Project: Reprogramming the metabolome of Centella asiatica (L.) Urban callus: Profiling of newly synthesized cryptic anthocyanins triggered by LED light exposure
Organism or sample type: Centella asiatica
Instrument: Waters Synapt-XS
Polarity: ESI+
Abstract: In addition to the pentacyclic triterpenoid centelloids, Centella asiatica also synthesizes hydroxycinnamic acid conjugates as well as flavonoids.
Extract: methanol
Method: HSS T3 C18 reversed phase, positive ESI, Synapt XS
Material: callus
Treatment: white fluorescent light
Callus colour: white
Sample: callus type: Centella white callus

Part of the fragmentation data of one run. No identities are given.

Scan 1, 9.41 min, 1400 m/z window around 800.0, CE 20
177.0655 / 100
178.0721 / 12
369.1417 / 2
391.0935 / 3
391.1137 / 4
391.1502 / 2

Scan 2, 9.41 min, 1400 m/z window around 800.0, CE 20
177.0654 / 100
178.0628 / 6
178.0727 / 14
369.1649 / 2
391.0930 / 2
391.1092 / 4
391.1283 / 4

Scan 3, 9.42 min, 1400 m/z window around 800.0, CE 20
177.0657 / 100
178.0701 / 12
391.1216 / 5
391.1389 / 4

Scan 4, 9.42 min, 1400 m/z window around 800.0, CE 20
177.0658 / 100
178.0643 / 11
178.0726 / 8
391.0934 / 3
391.1245 / 5

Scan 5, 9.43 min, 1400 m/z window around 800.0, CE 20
177.0670 / 100
177.0962 / 2
178.0524 / 5
178.0683 / 9
391.1151 / 5

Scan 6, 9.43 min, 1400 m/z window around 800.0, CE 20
177.0670 / 100
178.0518 / 2
178.0704 / 8
391.1020 / 4
391.1246 / 5
391.1414 / 3

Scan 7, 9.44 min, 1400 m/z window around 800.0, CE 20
177.0667 / 100
177.0959 / 4
178.0637 / 9
178.0766 / 6
369.1394 / 2
391.0800 / 2
391.1233 / 6

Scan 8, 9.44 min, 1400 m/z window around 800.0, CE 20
177.0653 / 100
177.0907 / 7
178.0572 / 7
178.0725 / 11
369.1461 / 3
391.0970 / 2
391.1137 / 4
391.1341 / 4
392.1217 / 2

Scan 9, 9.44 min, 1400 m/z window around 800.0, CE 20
177.0657 / 100
178.0538 / 4
178.0698 / 13
227.1772 / 2
227.1888 / 7
227.1977 / 9
316.2426 / 3
391.1023 / 3
391.1276 / 7

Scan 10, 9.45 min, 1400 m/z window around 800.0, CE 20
177.0641 / 100
178.0728 / 15
199.1928 / 12
199.2035 / 4
227.1935 / 18
316.2352 / 3
316.2533 / 3
391.1044 / 6
391.1167 / 7

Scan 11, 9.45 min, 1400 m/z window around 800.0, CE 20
177.0667 / 100
178.0594 / 12
178.0703 / 25
199.1950 / 11
227.1911 / 22
308.1001 / 5
308.1150 / 7
316.2394 / 7
316.2579 / 3
391.0892 / 2
391.1009 / 5
391.1208 / 2

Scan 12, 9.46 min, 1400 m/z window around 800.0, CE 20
177.0655 / 100
178.0592 / 6
178.0693 / 13
178.0774 / 9
199.1917 / 8
199.1982 / 6
227.1913 / 20
308.0840 / 2
308.1012 / 7
308.1177 / 6
316.2221 / 3
316.2346 / 5
316.2552 / 5
1359.3529 / 6
